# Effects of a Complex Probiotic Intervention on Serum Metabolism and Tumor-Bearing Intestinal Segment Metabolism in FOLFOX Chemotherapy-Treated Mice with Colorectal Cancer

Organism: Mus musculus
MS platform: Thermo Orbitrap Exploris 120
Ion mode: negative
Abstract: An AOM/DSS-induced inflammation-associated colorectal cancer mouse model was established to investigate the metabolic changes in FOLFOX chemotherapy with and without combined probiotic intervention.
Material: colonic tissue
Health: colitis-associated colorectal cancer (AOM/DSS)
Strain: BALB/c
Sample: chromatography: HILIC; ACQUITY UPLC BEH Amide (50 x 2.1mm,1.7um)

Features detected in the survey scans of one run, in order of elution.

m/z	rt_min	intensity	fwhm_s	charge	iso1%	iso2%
438.124	1.97	3.0e5	3	-	-	-
346.063	1.97	2.8e5	3	-	-	-
293.113	1.97	2.8e5	3	-	-	-
241.092	1.97	1.8e5	3	-	-	-
215.048	1.97	1.4e5	8	-	-	-
272.033	1.97	1.3e5	6	-	-	-
732.392	1.98	1.2e6	3	1	35	-
538.349	1.98	1.1e6	3	-	-	-
537.253	1.98	1.0e6	3	-	-	-
568.360	1.98	6.7e5	3	-	-	-
515.271	1.98	6.4e5	3	-	-	-
553.227	1.98	6.3e5	3	-	-	-
89.046	1.98	6.0e5	6	-	-	-
527.309	1.98	5.8e5	3	-	-	-
734.407	1.98	4.1e5	3	-	-	-
541.327	1.98	3.6e5	5	-	-	-
249.078	1.98	3.3e5	3	-	-	-
534.279	1.98	2.7e5	3	-	-	-
616.346	1.98	1.7e5	3	-	-	-
213.037	1.98	1.1e5	7	-	-	-
325.183	1.98	1.0e5	21	-	-	-
549.290	1.99	6.7e5	3	-	-	-
526.349	1.99	6.2e5	2	-	-	-
174.001	1.99	5.4e5	9	-	-	-
529.324	1.99	3.0e5	3	-	-	-
189.975	1.99	2.6e5	9	-	-	-
146.982	1.99	1.5e5	7	-	-	-
84.009	1.99	1.0e5	11	-	-	-
157.994	1.99	9.5e4	8	-	-	-
247.012	2.01	6.5e5	12	-	-	-
187.001	2.01	5.4e5	11	-	-	-
231.035	2.01	3.3e5	9	-	-	-
210.037	2.01	3.0e5	9	-	-	-
275.057	2.01	3.0e5	9	-	-	-
341.004	2.01	2.3e5	11	-	-	-
227.201	2.01	2.2e5	48	-	-	-
380.141	2.01	1.2e5	3	-	-	-
133.031	2.01	1.1e5	8	-	-	-
474.074	2.01	1.0e5	4	-	-	-
235.973	2.01	1.0e5	7	-	-	-
135.894	2.01	9.7e4	10	-	-	-
512.334	2.02	1.1e6	3	1	24	-
523.274	2.02	1.0e6	3	1	25	-
706.377	2.02	1.0e6	3	-	-	-
539.248	2.02	8.1e5	2	-	-	-
501.293	2.02	6.7e5	3	-	-	-
515.308	2.02	3.3e5	2	-	-	-
542.345	2.02	3.2e5	3	-	-	-
536.274	2.02	2.7e5	2	-	-	-
520.300	2.02	2.6e5	3	-	-	-
493.303	2.02	1.9e5	5	-	-	-
249.987	2.02	1.8e5	9	-	-	-
389.289	2.02	1.7e5	48	-	-	-
98.020	2.02	1.6e5	7	-	-	-
624.226	2.02	1.2e5	3	-	-	-
97.004	2.02	1.1e5	16	-	-	-
359.025	2.02	1.1e5	4	-	-	-
118.041	2.03	2.6e5	40	-	-	-
227.999	2.03	1.3e5	7	-	-	-
92.025	2.03	1.0e5	12	-	-	-
468.975	2.03	1.0e5	7	3	92	-
171.014	2.04	2.9e5	9	-	-	-
95.025	2.04	2.3e5	32	-	-	-
497.310	2.04	2.2e5	3	-	-	-
437.027	2.04	1.6e5	7	-	-	-
158.061	2.04	1.5e5	7	-	-	-
418.108	2.04	1.4e5	3	-	-	-
98.028	2.04	1.3e5	6	-	-	-
425.982	2.04	1.3e5	9	-	-	-
234.009	2.04	1.3e5	8	-	-	-
111.020	2.05	1.0e6	5	-	-	-
239.986	2.05	3.6e5	3	-	-	-
453.001	2.05	2.5e5	10	-	-	-
196.047	2.05	2.1e5	4	-	-	-
450.026	2.05	1.6e5	9	-	-	-
470.274	2.05	1.6e5	7	-	-	-
330.202	2.05	1.5e5	5	-	-	-
434.053	2.05	1.4e5	9	-	-	-
158.988	2.05	1.4e5	6	-	-	-
98.020	2.05	1.3e5	13	-	-	-
213.016	2.05	1.2e5	14	-	-	-
256.019	2.05	1.2e5	21	-	-	-
537.978	2.05	1.1e5	7	-	-	-
492.256	2.05	1.1e5	7	-	-	-
279.134	2.05	1.1e5	6	-	-	-
505.255	2.05	9.7e4	3	-	-	-
369.227	2.06	4.5e5	8	1	28	-
410.266	2.06	3.1e5	2	-	-	-
98.021	2.06	1.8e5	24	-	-	-
98.029	2.06	1.7e5	25	-	-	-
447.052	2.06	1.2e5	8	-	-	-
131.071	2.06	1.2e5	3	-	-	-
231.943	2.06	1.0e5	18	-	-	-
151.061	2.07	9.1e5	5	-	-	-
119.946	2.07	5.0e5	25	-	-	-
284.061	2.07	4.7e5	12	1	9	-
249.078	2.07	2.9e5	5	-	-	-
188.035	2.07	2.0e5	6	-	-	-
121.944	2.07	1.7e5	24	-	-	-
202.025	2.07	1.6e5	7	-	-	-
135.920	2.07	1.3e5	21	-	-	-
184.061	2.07	1.3e5	4	-	-	-
257.042	2.07	1.2e5	8	-	-	-
327.217	2.07	1.1e5	3	-	-	-
313.038	2.07	9.2e4	8	-	-	-
104.043	2.08	4.3e5	3	-	-	-
200.060	2.08	3.6e5	3	-	-	-
99.021	2.08	1.2e5	22	-	-	-
431.078	2.08	9.5e4	6	-	-	-
302.054	2.10	1.1e6	3	-	-	-
296.072	2.10	9.7e5	3	1	8	-
286.176	2.10	2.6e5	3	-	-	-
269.053	2.10	1.3e5	4	-	-	-
233.077	2.10	1.1e5	3	-	-	-
150.042	2.10	1.0e5	3	-	-	-
243.898	2.10	9.9e4	12	-	-	-
225.926	2.11	3.5e5	19	-	-	-
291.044	2.12	3.6e5	4	-	-	-
354.039	2.12	1.6e5	4	-	-	-
213.066	2.12	1.3e5	4	-	-	-
160.061	2.12	9.5e4	5	-	-	-
316.034	2.12	9.3e4	35	-	-	-
496.303	2.13	4.2e5	2	-	-	-
247.042	2.13	3.8e5	4	-	-	-
206.974	2.13	3.6e5	26	-	-	-
265.118	2.13	3.2e5	3	-	-	-
184.047	2.13	1.6e5	4	-	-	-
183.001	2.13	1.3e5	20	-	-	-
204.012	2.13	1.2e5	6	-	-	-
368.049	2.13	1.0e5	4	-	-	-
187.009	2.15	3.7e5	9	1	18	-
205.961	2.15	1.1e5	7	-	-	-
191.082	2.15	1.1e5	3	-	-	-
255.159	2.15	9.6e4	9	-	-	-
162.939	2.17	7.3e5	35	-	-	-
188.971	2.17	2.4e5	6	-	-	-
352.077	2.17	1.9e5	3	-	-	-
129.975	2.17	9.1e4	6	-	-	-
86.024	2.18	8.0e5	4	-	-	-
201.124	2.18	7.0e5	4	-	-	-
214.007	2.18	2.9e5	4	-	-	-
200.061	2.18	2.2e5	4	-	-	-
172.994	2.18	1.4e5	6	-	-	-
285.170	2.19	5.6e5	4	-	-	-
202.987	2.19	5.2e5	9	-	-	-
231.134	2.19	3.1e5	4	-	-	-
269.066	2.19	3.0e5	3	-	-	-
142.975	2.19	2.6e5	10	-	-	-
157.025	2.19	2.3e5	26	-	-	-
348.165	2.19	2.1e5	3	-	-	-
288.083	2.19	1.9e5	3	-	-	-
336.061	2.19	1.6e5	6	-	-	-
235.108	2.19	1.2e5	4	-	-	-
229.144	2.19	1.1e5	4	-	-	-
251.103	2.20	8.2e5	3	1	12	-
127.001	2.20	7.3e5	11	-	-	-
306.057	2.20	5.0e5	4	-	-	-
328.039	2.20	3.7e5	4	-	-	-
302.098	2.20	2.3e5	3	-	-	-
306.070	2.20	2.3e5	3	-	-	-
305.073	2.20	2.2e5	3	-	-	-
273.065	2.20	1.9e5	7	-	-	-
305.055	2.20	1.8e5	4	-	-	-
322.044	2.20	1.5e5	3	-	-	-
278.054	2.20	1.3e5	3	-	-	-
344.013	2.20	1.3e5	3	-	-	-
336.080	2.20	1.2e5	3	-	-	-
303.094	2.20	1.2e5	3	-	-	-
153.030	2.20	1.2e5	4	-	-	-
142.050	2.23	1.1e5	5	-	-	-
148.970	2.23	9.1e4	33	-	-	-
144.030	2.24	9.6e5	10	1	6	-
126.019	2.24	8.3e5	8	1	5	-
229.007	2.24	4.7e5	7	-	-	-
244.981	2.24	1.4e5	6	-	-	-
230.996	2.25	1.1e6	3	-	-	-
82.029	2.25	1.3e5	8	-	-	-
98.021	2.27	1.3e5	11	-	-	-
394.161	2.29	2.8e5	3	-	-	-
101.980	2.29	1.8e5	27	-	-	-
159.965	2.29	1.6e5	26	-	-	-
190.071	2.29	1.3e5	3	-	-	-
172.097	2.29	1.1e5	4	-	-	-
143.991	2.30	5.9e5	40	-	-	-
249.090	2.30	3.2e5	4	-	-	-
180.027	2.30	1.6e5	16	-	-	-
278.087	2.31	5.6e5	10	-	-	-
222.951	2.31	4.2e5	27	-	-	-
314.064	2.32	5.1e5	9	1	11	30
116.972	2.32	1.2e5	35	-	-	-
572.297	2.32	9.5e4	3	-	-	-
220.082	2.33	5.3e5	7	1	7	-
119.034	2.33	5.2e5	7	-	-	-
568.266	2.33	4.0e5	3	1	35	-
251.103	2.33	3.9e5	3	-	-	-
231.134	2.33	3.3e5	3	-	-	-
280.103	2.33	2.3e5	6	-	-	-
260.077	2.33	1.7e5	10	-	-	-
100.040	2.33	1.1e5	8	-	-	-
319.113	2.33	1.1e5	6	-	-	-
